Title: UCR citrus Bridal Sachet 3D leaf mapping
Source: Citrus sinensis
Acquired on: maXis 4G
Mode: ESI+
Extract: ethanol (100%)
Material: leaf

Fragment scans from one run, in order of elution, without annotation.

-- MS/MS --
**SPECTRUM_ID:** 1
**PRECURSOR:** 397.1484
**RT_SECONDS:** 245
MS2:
83.0051	33
115.9778	33
116.0602	52
147.0771	53
161.0127	29
171.0578	30
175.1324	28
200.1197	23
239.1122	39
271.1501	21
293.1019	23
307.1043	38
325.1280	212
326.1303	67
339.1553	26
345.7199	47
381.3034	40
397.1469	999

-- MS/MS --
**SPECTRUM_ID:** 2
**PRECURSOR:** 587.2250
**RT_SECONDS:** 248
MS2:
116.0546	71
117.0682	148
121.1014	71
135.1146	93
159.1149	999
160.1133	75
177.1155	241
201.1266	154
221.1305	73
237.0616	67
241.1159	65
264.0747	75
267.1391	97
365.1991	71
371.1497	91
381.0977	95
389.1571	210
407.1690	75

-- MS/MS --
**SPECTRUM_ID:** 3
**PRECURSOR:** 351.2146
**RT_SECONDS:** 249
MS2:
80.0455	78
91.0458	95
101.0579	440
117.0893	68
152.0661	95
159.1037	75
187.0279	75
190.0657	88
208.0597	71
221.0678	64
226.9615	81
257.1853	142
269.1556	98
272.1087	88
275.0514	166
349.1854	95
349.2128	81
351.2105	999

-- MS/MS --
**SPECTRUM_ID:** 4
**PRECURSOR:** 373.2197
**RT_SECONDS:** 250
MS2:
126.0974	53
147.0296	59
167.0675	93
171.0964	60
175.0716	55
177.0091	66
177.1116	53
194.9736	62
204.1570	57
207.0950	47
237.0863	72
279.1413	66
293.1378	74
305.0959	64
320.9681	91
344.8652	57
352.0477	59
373.2183	999

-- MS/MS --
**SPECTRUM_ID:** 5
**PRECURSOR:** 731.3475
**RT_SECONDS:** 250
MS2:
103.0374	156
189.1672	134
207.0669	272
227.0476	134
233.0795	174
270.0554	152
277.1059	134
289.0549	152
316.1845	129
395.0655	134
466.6544	143
521.2424	138
536.2067	138
637.1951	161
728.4352	147
729.3141	187
729.3466	201
731.3428	999

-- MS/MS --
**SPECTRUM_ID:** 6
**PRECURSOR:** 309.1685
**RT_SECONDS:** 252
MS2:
109.0982	144
115.0712	117
116.0752	130
137.0946	180
151.1075	117
175.1551	153
176.0859	117
193.1068	108
195.0134	85
235.1268	85
250.1897	81
257.0600	112
259.0840	112
275.1942	81
284.0758	130
290.2165	90
293.2154	122
309.1673	999

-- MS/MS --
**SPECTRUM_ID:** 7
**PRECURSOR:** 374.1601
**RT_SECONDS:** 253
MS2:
91.0375	211
121.1051	223
150.0287	503
156.0311	223
191.0685	533
206.1007	205
208.0820	242
209.0480	217
211.0604	769
237.0923	360
244.0910	509
269.1071	186
293.1347	366
318.1283	416
325.1229	999
333.1030	205
333.1227	273
374.1598	608

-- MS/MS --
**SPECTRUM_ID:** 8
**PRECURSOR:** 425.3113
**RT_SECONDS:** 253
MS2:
93.0682	124
102.0957	116
117.0885	999
175.1306	290
195.9635	105
216.9968	93
233.1669	116
233.2043	85
246.0540	85
251.1815	116
256.2311	93
302.0825	101
309.2171	85
335.0698	101
374.1379	97
409.1377	108
423.2359	496
425.3173	933

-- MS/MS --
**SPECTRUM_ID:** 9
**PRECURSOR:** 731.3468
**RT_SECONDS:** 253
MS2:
90.0509	22
132.0871	23
176.1517	23
180.0697	24
269.1717	38
269.2371	32
270.9924	25
365.1124	32
422.1286	27
443.2016	23
471.2258	32
569.2866	166
570.3002	24
633.2699	49
699.6630	27
721.2672	23
729.3801	23
731.3481	999

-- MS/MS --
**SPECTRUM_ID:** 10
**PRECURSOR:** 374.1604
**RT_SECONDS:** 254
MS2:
130.9968	157
150.0358	147
164.0809	130
168.0391	113
178.0246	157
179.0365	127
191.0692	267
196.0370	229
199.0277	123
211.0599	999
212.0613	130
225.0794	127
252.0932	113
322.1162	106
325.1156	329
359.0963	113
365.1506	137
374.1598	448

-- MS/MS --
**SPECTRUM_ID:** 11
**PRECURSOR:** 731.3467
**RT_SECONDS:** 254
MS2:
178.0544	50
205.1514	69
207.0664	102
221.0842	127
229.1421	91
257.9249	50
259.0811	69
276.2051	47
302.1763	63
303.1323	70
368.2511	56
373.1786	53
420.1821	56
430.1244	59
556.9399	55
569.3113	56
571.3270	55
731.3463	999

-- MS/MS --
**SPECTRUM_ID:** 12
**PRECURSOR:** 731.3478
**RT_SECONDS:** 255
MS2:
117.0712	34
165.0867	68
221.0762	109
270.1737	46
351.2506	54
365.1144	35
383.1360	35
385.0729	35
386.7950	39
416.0507	44
538.1833	55
569.1956	35
569.3034	107
633.2695	45
641.3129	37
643.1581	35
729.3197	85
731.3469	999

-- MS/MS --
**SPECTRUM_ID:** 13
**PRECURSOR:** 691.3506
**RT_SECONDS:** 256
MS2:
125.0924	97
165.0690	85
211.2710	85
217.1392	87
229.1457	90
269.1756	999
270.1782	325
323.1954	90
339.0903	85
349.2275	105
349.2537	92
367.2400	85
413.2149	147
481.2220	90
489.2671	97
511.2895	287
539.6479	87
689.3361	105

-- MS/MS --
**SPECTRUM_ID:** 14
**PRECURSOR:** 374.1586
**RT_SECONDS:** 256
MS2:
109.0667	61
116.9865	72
149.0084	76
191.0744	73
211.0596	295
212.0609	85
219.0134	64
237.0887	138
244.0995	172
258.0912	63
275.0545	61
293.1263	112
300.1165	60
318.1187	222
325.1237	999
327.1188	72
333.1176	344
365.1478	102

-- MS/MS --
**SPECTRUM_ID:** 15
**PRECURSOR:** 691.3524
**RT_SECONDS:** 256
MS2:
127.0351	57
133.0998	49
159.1129	67
177.1278	115
179.1421	69
195.1359	55
229.1422	56
269.1761	999
270.1782	283
275.1956	61
339.1919	59
349.2377	237
367.2442	51
413.2212	150
414.2164	70
431.2301	87
511.2920	346
529.2639	52

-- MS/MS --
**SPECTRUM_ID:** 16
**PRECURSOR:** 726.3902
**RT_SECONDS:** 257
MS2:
123.0767	146
157.1001	187
221.0732	168
244.0913	165
255.1580	235
256.1633	149
269.1737	999
270.1703	241
275.1924	133
282.1431	133
349.2384	517
350.2433	190
367.2472	238
419.1345	580
421.1450	155
471.2111	152
511.2805	181
569.2869	295

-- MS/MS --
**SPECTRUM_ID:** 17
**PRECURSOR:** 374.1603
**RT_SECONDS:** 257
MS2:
120.0422	133
121.0994	142
156.0292	213
167.0196	146
186.0751	146
211.0566	400
237.0267	226
237.0884	346
244.1015	129
252.1062	298
287.1098	244
293.1327	395
305.0469	160
305.1010	133
318.1120	262
325.1213	999
333.1141	244
374.1569	506

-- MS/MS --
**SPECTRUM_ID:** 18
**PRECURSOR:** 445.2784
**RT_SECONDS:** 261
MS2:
117.0872	19
119.0481	19
161.0553	15
219.0434	13
270.0983	15
283.0492	19
341.1249	17
347.0590	19
355.0476	15
359.2571	13
366.1680	19
410.6755	16
411.1126	22
425.3020	27
442.3318	14
443.1434	17
443.2622	31
445.2779	999

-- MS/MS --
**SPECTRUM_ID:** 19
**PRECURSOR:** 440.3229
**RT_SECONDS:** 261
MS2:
95.0824	149
115.0728	641
117.0845	404
118.0912	144
131.0817	139
135.0967	130
175.1336	785
231.1744	228
233.1689	381
339.0410	153
355.0638	362
356.0695	130
366.1816	172
405.2983	139
423.1374	144
423.2956	223
425.3050	177
440.3176	999

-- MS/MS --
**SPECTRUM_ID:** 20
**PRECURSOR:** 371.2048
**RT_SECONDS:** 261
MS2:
89.0578	33
155.0251	59
175.0374	28
199.0289	28
201.0029	53
241.0841	26
244.0929	36
246.1465	33
269.1805	35
273.1886	41
325.1190	57
326.0757	31
342.0859	35
353.1007	31
356.0392	33
369.0838	38
369.2236	72
371.2031	999

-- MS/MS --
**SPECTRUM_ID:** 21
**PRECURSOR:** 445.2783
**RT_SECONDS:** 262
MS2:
102.0972	10
145.0221	14
151.0897	10
209.0336	8
217.1208	8
225.1872	8
236.1718	9
244.0966	10
343.0937	8
346.0549	11
346.1101	11
352.1777	12
374.0211	16
425.3066	20
429.2390	10
431.2116	9
443.2590	9
445.2791	999

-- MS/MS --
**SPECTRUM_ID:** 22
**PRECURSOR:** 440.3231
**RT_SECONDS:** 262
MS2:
115.0710	225
117.0882	999
131.0640	91
173.1142	215
175.1324	858
231.1278	87
231.1619	209
233.1776	262
289.2044	148
345.0508	131
347.2530	165
355.0684	98
370.6770	108
398.0785	91
405.2900	118
423.3016	94
425.3054	212
440.3237	568

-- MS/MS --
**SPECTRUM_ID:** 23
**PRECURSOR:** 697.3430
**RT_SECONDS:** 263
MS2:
147.0623	92
181.1186	80
193.1559	71
208.1039	83
221.1761	101
232.2885	89
237.0258	95
247.1344	116
271.1357	80
316.1161	101
411.1048	83
470.2186	110
478.2827	92
497.3136	74
561.2948	71
682.7776	74
695.2980	74
697.3391	999

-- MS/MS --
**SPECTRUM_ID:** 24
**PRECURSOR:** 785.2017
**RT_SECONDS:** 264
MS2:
177.0541	45
179.0564	50
248.0021	34
267.1139	43
301.0685	40
303.1834	47
331.0756	34
352.0816	37
381.0618	169
396.0844	88
397.0941	159
398.0956	45
399.1058	46
407.0939	43
411.1068	999
412.1136	322
413.0981	102
471.1453	36

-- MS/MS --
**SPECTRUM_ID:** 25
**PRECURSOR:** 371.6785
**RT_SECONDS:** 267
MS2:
81.0252	35
139.0724	33
242.0487	31
266.1389	31
280.1162	35
285.1440	44
313.1571	43
326.6644	31
327.6571	76
340.6594	111
341.1573	39
343.0812	70
345.0779	31
349.6638	144
350.1797	40
354.1684	40
362.6686	30
371.6762	999

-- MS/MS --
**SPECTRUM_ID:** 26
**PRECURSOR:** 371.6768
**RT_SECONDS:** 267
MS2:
153.0175	72
181.0148	46
199.1346	30
278.1359	36
285.1537	32
292.1296	35
299.0558	34
325.0721	30
326.6571	37
327.0528	31
329.0994	32
340.6586	93
343.0799	317
344.0836	76
349.6642	53
357.0961	71
358.1060	40
371.6769	999

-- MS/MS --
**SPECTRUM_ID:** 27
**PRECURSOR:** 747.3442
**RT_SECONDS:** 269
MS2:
177.0494	76
259.1079	76
315.0881	98
327.0447	76
343.0785	242
347.0933	142
349.2400	121
350.2398	170
363.0911	133
373.1299	999
374.1301	189
395.1072	131
443.1312	166
493.1562	86
619.2575	277
620.2545	117
661.2644	220
747.3450	730

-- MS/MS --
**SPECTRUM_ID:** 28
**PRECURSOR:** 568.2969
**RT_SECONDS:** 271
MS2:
99.0396	999
121.0231	55
124.1193	58
151.1145	43
181.0537	60
189.0285	50
202.9067	46
244.1683	46
267.1124	52
347.1703	88
348.1832	48
373.1253	50
393.1081	45
430.0990	55
457.2186	45
468.2164	62
526.5128	52
568.2951	246

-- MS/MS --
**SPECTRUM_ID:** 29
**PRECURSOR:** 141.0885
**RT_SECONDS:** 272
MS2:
79.0489	229
81.0646	830
82.0678	47
85.0609	49
104.0442	45
109.0602	630
113.9572	56
123.0260	62
141.0888	999

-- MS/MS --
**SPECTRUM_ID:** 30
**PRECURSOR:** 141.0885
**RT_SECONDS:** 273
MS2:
79.0495	110
81.0647	607
82.0674	53
95.0809	65
97.9832	37
109.0613	799
110.0661	41
123.0785	45
127.0793	74
131.9607	35
141.0883	999

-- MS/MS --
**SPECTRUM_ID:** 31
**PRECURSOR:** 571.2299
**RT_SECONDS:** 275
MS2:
97.0243	11
105.0131	12
105.0656	10
117.0663	86
127.0367	21
131.0827	15
147.0539	27
147.1163	12
159.1147	221
160.1160	24
177.1259	66
305.1642	23
323.1765	187
324.1774	45
389.1578	12
527.2396	12
569.2951	133
571.2300	999

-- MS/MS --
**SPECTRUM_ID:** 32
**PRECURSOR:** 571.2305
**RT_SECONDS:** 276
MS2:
117.0646	41
127.0306	17
144.0914	22
145.0493	21
147.0550	29
159.1148	279
160.1174	24
161.1247	15
177.1273	55
178.1332	15
323.1776	201
324.1725	32
389.1611	14
445.2133	14
479.2572	21
527.2099	14
569.2949	469
571.2299	999

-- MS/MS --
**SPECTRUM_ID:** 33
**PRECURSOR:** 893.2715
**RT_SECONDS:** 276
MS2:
103.0371	125
109.0248	78
127.0353	313
145.0494	133
187.0560	120
271.0833	242
289.0993	136
307.1083	70
317.0690	122
345.0630	622
346.0702	695
347.0724	123
433.1287	120
443.1362	999
444.1392	247
451.1441	125
706.4636	68
893.2695	81

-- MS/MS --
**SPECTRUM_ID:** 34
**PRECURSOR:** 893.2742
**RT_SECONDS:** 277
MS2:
103.0375	103
127.0370	772
145.0481	328
187.0631	154
205.0646	172
253.0852	151
271.0811	280
272.0966	141
307.0966	116
317.0652	235
345.0580	633
346.0687	784
347.0660	139
348.0639	129
443.1350	999
444.1417	330
445.1396	141
893.2616	230

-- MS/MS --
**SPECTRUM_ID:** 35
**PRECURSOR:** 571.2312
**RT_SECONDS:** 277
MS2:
117.0699	166
144.0896	103
149.0169	126
159.0250	93
159.1135	295
177.1293	272
205.0678	96
267.1541	262
305.1694	123
323.1737	468
345.1259	100
443.2054	156
447.2354	103
479.2611	156
479.7596	106
551.3149	93
569.2961	999
571.2263	664

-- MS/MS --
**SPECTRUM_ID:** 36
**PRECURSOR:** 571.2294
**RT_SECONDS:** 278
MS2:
127.0387	66
141.0579	85
147.0560	106
159.1117	79
177.1257	149
205.1004	73
248.1634	67
273.0719	69
323.1437	89
323.1800	135
331.0824	62
485.0923	62
516.0342	62
551.9839	71
568.3135	77
569.2405	116
569.2922	999
571.2358	245

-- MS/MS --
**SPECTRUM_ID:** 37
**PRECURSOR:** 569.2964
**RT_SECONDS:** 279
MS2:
127.0228	14
128.1118	20
134.0891	14
159.1151	59
177.1279	19
178.0195	14
203.0326	17
217.0203	14
286.0278	14
296.1611	17
323.1772	44
349.2491	14
356.3913	15
384.0373	14
457.2167	18
479.2722	20
567.2632	17
569.2947	999

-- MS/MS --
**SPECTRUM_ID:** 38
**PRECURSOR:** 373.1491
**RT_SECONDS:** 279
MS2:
83.0778	124
181.0088	114
200.0729	158
201.0078	148
226.0820	114
251.0856	119
286.0810	252
292.1302	119
293.1248	257
296.6889	173
297.0558	218
314.0780	405
317.0684	198
332.1112	302
343.0831	999
344.0941	183
358.1281	148
371.1733	148

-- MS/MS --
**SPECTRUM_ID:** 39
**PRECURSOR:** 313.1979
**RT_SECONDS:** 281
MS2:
131.0462	104
150.0596	26
151.0686	60
179.0718	19
182.1210	66
183.1199	43
200.9915	22
207.1370	34
257.0901	33
263.0066	40
267.0256	29
271.9988	29
294.2502	25
306.0516	44
311.1805	49
313.1984	999

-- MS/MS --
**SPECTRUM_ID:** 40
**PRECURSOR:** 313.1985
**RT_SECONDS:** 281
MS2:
111.0704	18
119.0383	31
131.0460	94
149.1348	36
152.0769	18
167.1093	30
182.1159	99
183.0986	33
202.0396	31
214.9797	27
219.0879	36
261.1316	27
266.0135	24
272.0882	26
284.1652	42
311.1918	81
313.1967	999

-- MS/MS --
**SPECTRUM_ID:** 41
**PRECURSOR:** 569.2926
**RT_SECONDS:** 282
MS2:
85.0267	165
105.0639	91
127.0366	145
131.0451	87
139.1068	94
145.0448	87
187.1379	104
221.1157	87
223.0948	91
247.1474	87
261.1660	121
295.0527	138
327.1495	111
377.6536	91
510.0901	91
530.5092	101
549.2822	121
569.2924	999

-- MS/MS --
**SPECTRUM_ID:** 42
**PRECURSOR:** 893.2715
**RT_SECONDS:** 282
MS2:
97.0198	51
99.0458	78
109.0261	73
127.0395	354
145.0458	105
211.0998	102
253.0818	68
272.0860	134
274.9442	61
289.0938	159
317.0671	73
345.0599	156
346.0721	435
348.0794	66
443.1353	999
444.1369	342
445.1367	63
761.0232	69

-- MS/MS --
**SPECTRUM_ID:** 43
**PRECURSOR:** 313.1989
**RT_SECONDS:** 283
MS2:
130.0550	118
131.0428	133
159.0679	85
182.1140	88
183.0998	136
202.8927	74
226.0622	80
236.0677	80
241.0522	53
242.9505	94
247.0588	47
254.0585	85
279.1313	59
282.0518	62
285.1497	74
286.0452	80
311.2503	59
313.1993	999

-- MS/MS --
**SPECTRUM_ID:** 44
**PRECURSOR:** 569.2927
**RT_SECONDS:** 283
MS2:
129.0676	80
153.0950	66
163.0256	85
189.0454	68
283.0968	61
323.1808	85
374.1356	66
389.0735	73
399.6750	80
407.1138	63
412.1945	66
417.1255	83
423.2058	87
471.2156	85
480.6761	73
511.2271	78
567.2869	124
569.2946	999

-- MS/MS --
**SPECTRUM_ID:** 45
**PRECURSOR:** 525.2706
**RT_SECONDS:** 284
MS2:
97.0924	110
105.0674	121
139.1047	107
151.0978	149
175.1451	267
189.1268	174
203.1361	132
218.1971	107
259.2105	316
260.2465	110
277.1779	195
277.2181	999
278.2197	469
369.1249	107
439.2134	117
465.1299	117
489.2506	139
521.9957	124

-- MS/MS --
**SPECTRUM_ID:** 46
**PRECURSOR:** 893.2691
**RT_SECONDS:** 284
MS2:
83.0457	203
85.0256	257
97.0264	124
131.0486	145
145.0446	162
271.0824	203
289.0922	166
317.0664	195
345.0579	568
346.0662	999
347.0726	278
443.1413	991
445.1638	207
471.0389	162
549.2890	137
552.2123	137
715.4757	133
855.3128	133

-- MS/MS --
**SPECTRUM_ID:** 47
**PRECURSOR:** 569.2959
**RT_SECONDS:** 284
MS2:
117.0684	102
131.0846	126
163.1143	138
181.0459	106
247.0889	130
275.0202	110
281.2200	122
289.1147	130
301.0742	126
392.0172	97
407.2511	118
447.6896	122
486.7074	138
504.5870	122
524.1543	130
558.2053	106
565.3837	166
569.2894	999

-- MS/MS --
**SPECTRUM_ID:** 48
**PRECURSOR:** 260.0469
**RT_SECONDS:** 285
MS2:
75.0211	111
151.0208	117
168.0263	287
186.0284	216
190.9969	92
195.0318	440
196.0208	77
207.0383	88
209.0104	205
210.0157	92
223.0617	327
224.0644	620
224.9923	84
225.0433	999
226.0419	626
227.0427	356
243.0125	209
260.0478	270

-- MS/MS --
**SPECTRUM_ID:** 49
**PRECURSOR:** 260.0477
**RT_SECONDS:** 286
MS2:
151.0204	113
186.0255	323
187.0207	108
190.9999	99
195.0359	409
196.0307	163
209.0080	330
223.0597	407
224.0648	628
224.9991	165
225.0450	999
226.0428	509
227.0227	133
227.0448	97
228.0441	88
232.0422	75
242.0798	86
260.0477	852

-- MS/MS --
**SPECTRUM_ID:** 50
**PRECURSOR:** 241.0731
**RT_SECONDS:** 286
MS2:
141.0081	81
158.0222	68
184.9281	51
185.1270	64
189.0142	136
192.9767	64
207.0330	234
209.0053	51
214.0434	153
223.0340	55
223.0620	803
224.0625	132
225.0412	999
225.8948	64
226.0478	480
227.0320	123

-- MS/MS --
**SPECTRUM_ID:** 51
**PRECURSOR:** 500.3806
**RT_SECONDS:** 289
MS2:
101.0936	60
115.0736	80
117.0873	808
175.1313	616
176.1362	87
233.1742	390
234.1799	178
253.1708	52
291.2144	121
309.2281	122
349.2596	90
367.2596	75
426.3278	49
450.1738	41
483.3557	999
484.3508	257
485.3598	50
500.3834	662

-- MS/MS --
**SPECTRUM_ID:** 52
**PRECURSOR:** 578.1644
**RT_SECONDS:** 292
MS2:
149.1326	55
204.0349	107
227.0548	64
290.0334	64
299.0222	65
300.0304	61
349.2352	115
362.0525	64
367.2517	64
371.0622	317
372.0605	78
377.0811	56
379.0813	110
386.0939	188
387.1000	73
394.1077	117
395.0874	89
578.1660	999

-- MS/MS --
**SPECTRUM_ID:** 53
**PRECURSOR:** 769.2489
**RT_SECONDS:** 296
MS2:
206.0941	30
365.0674	50
380.0917	96
381.0918	23
382.1049	23
395.0235	24
395.1107	999
395.2426	24
396.0730	23
396.1155	270
397.1244	387
397.1787	27
398.1269	79
398.2218	28
415.1371	26
486.2560	23
728.1991	24
750.3591	26

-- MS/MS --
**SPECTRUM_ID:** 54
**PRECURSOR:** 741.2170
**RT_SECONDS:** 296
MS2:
95.0801	134
283.1017	146
365.1000	824
366.1042	317
367.0797	414
367.1250	227
367.1756	122
380.0826	162
395.1120	999
396.1079	382
397.0827	126
397.1264	146
405.0411	146
409.0852	114
458.3361	138
459.3593	122
567.7411	114
624.0385	114

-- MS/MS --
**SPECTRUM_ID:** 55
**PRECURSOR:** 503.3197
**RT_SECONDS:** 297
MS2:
109.0261	21
115.0764	22
145.0621	17
175.1280	29
186.9726	14
233.1726	25
273.1056	18
295.1111	15
347.2166	20
376.1189	22
391.9766	15
395.4853	21
408.8251	15
430.2374	18
436.1363	20
484.3892	18
501.2900	22
503.3208	999

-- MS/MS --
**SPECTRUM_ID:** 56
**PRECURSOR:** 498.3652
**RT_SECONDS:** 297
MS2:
115.0731	541
117.0885	707
118.0943	97
175.1344	493
180.0639	107
231.1567	123
233.1674	211
251.1674	114
281.0061	107
283.1908	101
290.9478	88
291.2179	305
347.2586	140
349.2542	117
418.0549	91
481.3539	146
495.3054	97
498.3622	999

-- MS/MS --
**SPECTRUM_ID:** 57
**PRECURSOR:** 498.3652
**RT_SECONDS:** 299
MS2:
115.0698	385
117.0877	479
175.1309	453
179.0652	96
231.1591	340
233.1762	768
234.1689	109
289.1927	141
340.1389	96
349.2593	132
357.0962	122
376.6569	129
381.0580	96
466.2302	103
481.3317	164
482.3555	96
483.3479	141
498.3648	999

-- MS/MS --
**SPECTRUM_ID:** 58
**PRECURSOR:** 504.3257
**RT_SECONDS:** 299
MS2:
90.9680	67
90.9953	86
111.0028	80
131.0860	67
170.0565	74
183.1234	80
231.1015	106
237.1308	64
288.8884	83
292.1163	77
301.1322	80
316.0391	67
337.0095	83
386.6674	74
389.0858	128
496.2652	86
501.2741	96
504.3265	999

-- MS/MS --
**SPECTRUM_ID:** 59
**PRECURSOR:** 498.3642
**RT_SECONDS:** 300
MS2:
115.0700	725
117.0847	543
175.1322	696
200.0625	132
233.1698	215
234.1830	162
246.0859	142
249.1724	166
251.2146	157
291.2127	176
309.2215	274
317.1112	157
335.0741	132
357.1503	132
367.9904	176
384.0824	157
495.2475	289
498.3669	999

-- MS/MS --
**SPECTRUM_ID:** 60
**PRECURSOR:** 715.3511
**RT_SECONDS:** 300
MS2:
147.0712	49
167.9863	38
175.1571	41
243.1012	42
259.0768	38
351.2422	52
352.2621	78
353.2538	53
363.0850	63
366.1511	46
437.1177	73
553.3030	156
554.2945	57
577.1419	42
595.2592	42
712.3493	92
713.3328	158
715.3502	999

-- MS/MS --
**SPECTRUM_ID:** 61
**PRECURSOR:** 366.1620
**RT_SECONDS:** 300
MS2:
79.0489	75
159.0276	75
163.1451	77
177.0040	113
187.0999	77
228.0532	75
231.0212	86
235.1251	88
239.1571	86
275.1959	121
277.0251	77
279.0409	218
293.0547	171
295.0135	99
297.0544	105
311.1622	80
321.0539	102
357.1600	999

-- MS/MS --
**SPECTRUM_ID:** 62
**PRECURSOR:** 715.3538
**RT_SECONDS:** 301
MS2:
147.1102	87
149.0948	84
167.0130	114
175.0386	84
293.9482	101
295.1959	87
345.2055	81
395.1073	108
422.0398	87
428.1660	84
553.2915	111
557.2725	84
614.4102	131
625.1147	98
631.2486	101
711.3896	98
713.3390	98
715.3504	999

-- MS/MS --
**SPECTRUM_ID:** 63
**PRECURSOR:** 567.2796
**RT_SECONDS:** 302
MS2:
147.0611	153
189.1604	90
234.0597	94
291.2065	94
330.0695	87
331.1674	104
341.1297	80
405.1949	94
405.2494	87
429.1559	90
463.0806	87
469.8185	111
474.1167	94
519.0105	111
539.1594	125
549.2695	90
565.2139	97
567.2794	999

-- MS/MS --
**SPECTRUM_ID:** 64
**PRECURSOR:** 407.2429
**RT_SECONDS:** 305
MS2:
101.0552	248
116.0704	77
120.9943	85
206.0345	54
217.1391	54
225.1633	65
261.1001	59
279.0614	65
284.0346	65
291.1310	72
318.0011	59
359.0385	75
373.9789	65
375.0609	65
380.0879	101
405.1281	142
405.2658	194
407.2405	999

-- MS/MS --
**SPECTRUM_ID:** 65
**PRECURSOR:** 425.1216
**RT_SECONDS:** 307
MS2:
101.0551	121
127.0348	72
175.1298	43
185.0462	41
203.1609	35
228.1416	43
295.9009	43
335.0564	37
342.9656	39
353.0929	33
354.9062	35
369.1664	39
385.1865	45
395.0787	56
396.1183	39
410.0990	80
411.1028	115
425.1244	999

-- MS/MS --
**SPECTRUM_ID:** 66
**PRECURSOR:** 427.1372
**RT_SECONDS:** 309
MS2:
120.0808	44
135.1148	46
138.1303	60
175.1464	43
217.1483	43
220.9850	57
263.0528	240
267.9143	46
274.0933	46
306.1005	57
330.0745	46
362.8924	46
367.0904	57
397.1015	83
406.0217	51
411.1105	46
425.1208	106
427.1395	999

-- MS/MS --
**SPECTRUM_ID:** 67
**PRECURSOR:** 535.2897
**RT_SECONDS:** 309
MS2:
133.0607	68
151.0289	71
153.1232	74
165.0720	74
177.1652	97
181.0136	68
218.9217	71
223.9668	106
241.8257	71
250.9426	91
251.1276	111
255.0831	77
284.0843	68
369.0424	77
429.8197	71
433.1505	80
517.3547	71
535.2869	999

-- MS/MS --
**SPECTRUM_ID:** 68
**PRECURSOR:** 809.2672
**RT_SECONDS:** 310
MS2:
164.0822	55
241.0717	46
257.0520	42
316.0835	44
330.1015	42
343.0820	131
357.0902	45
373.1299	999
374.1316	217
398.2166	55
403.1405	125
407.2436	76
408.2477	65
419.1319	66
443.1331	42
519.2670	55
743.8450	45
809.2668	45

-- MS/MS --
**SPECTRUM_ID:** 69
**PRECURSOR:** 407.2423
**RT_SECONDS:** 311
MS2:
98.9721	92
105.0521	66
148.0820	49
168.0054	53
190.0893	59
191.0664	82
193.1248	95
226.0407	69
241.0685	352
242.0878	82
267.0921	69
269.1003	79
323.1726	76
324.1007	69
376.0956	72
379.1771	72
405.1553	312
407.2428	999

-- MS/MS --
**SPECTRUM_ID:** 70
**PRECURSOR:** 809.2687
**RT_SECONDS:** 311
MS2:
90.9754	87
163.1114	93
279.0457	90
327.0462	140
343.0755	84
344.0870	115
372.2935	106
373.1285	999
374.1314	280
376.1613	100
379.6609	90
403.1357	171
407.2354	180
455.3290	100
499.0922	100
579.3154	100
761.1967	96
806.6138	96

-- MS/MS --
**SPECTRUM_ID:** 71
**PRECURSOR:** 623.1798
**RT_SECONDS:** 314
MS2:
312.0572	52
320.0359	53
329.0405	102
371.0578	51
372.0500	85
393.0697	55
395.0793	70
400.0831	57
401.0711	695
402.0789	85
407.0994	100
409.0865	199
410.0818	61
416.0946	268
417.1052	47
425.1026	62
615.6622	44
623.1825	999

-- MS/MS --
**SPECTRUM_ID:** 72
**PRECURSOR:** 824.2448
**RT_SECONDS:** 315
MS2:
395.0741	226
396.0774	33
401.0711	41
410.0984	109
416.0925	23
425.1221	999
426.1256	178
623.1783	67
623.6805	54
624.1826	22

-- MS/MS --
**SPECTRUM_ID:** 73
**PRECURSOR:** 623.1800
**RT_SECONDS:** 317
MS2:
255.1628	327
393.0755	280
401.0703	999
402.0721	681
403.0779	392
409.0830	392
416.0924	420
425.1157	467
455.0338	280
492.3129	252
527.0212	308
547.1452	420
558.0253	271
560.2138	327
579.3615	252
600.6459	280
620.4205	373
623.1842	934

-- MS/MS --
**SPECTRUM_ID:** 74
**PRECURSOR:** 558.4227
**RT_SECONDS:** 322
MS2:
80.9463	91
89.0569	85
117.0876	707
153.0942	79
175.1311	346
233.1411	97
233.1761	246
291.2209	155
325.0126	106
368.2970	88
370.0353	82
425.3190	118
483.0990	85
526.2892	79
541.3941	468
542.4287	125
548.0677	91
558.4252	999
